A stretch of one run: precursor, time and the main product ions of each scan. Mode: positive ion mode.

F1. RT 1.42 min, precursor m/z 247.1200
60.081, 0.21
146.060, 0.12
188.071, 0.57
247.121, 1.00

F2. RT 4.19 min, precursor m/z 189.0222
56.965, 1.00
78.996, 0.07
147.117, 0.09

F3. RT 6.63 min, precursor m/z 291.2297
113.115, 0.06
160.806, 0.08
291.229, 1.00

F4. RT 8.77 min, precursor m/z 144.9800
62.930, 0.20
103.956, 0.12
121.966, 1.00
122.971, 0.01
144.982, 0.05

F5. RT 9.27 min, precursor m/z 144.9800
62.930, 0.17
103.956, 0.11
121.966, 1.00
131.962, 0.01
144.982, 0.06

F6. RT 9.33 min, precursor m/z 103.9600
58.066, 0.06
62.930, 1.00
99.393, 0.03

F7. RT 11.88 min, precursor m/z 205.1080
72.937, 0.08
90.948, 0.03
95.049, 0.02
99.044, 0.02
113.964, 1.00
114.966, 0.01
131.974, 0.43
154.990, 0.11
155.070, 0.02
163.098, 0.02
187.098, 0.01
205.108, 0.06

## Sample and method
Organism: Homo sapiens
Acquired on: Q Exactive
Preparation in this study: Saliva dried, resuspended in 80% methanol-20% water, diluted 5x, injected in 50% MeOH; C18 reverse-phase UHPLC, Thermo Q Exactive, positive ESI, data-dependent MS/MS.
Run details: material: saliva; extract: 80% methanol; time: waking
Dataset: SEED - Saliva Dataset
Accession: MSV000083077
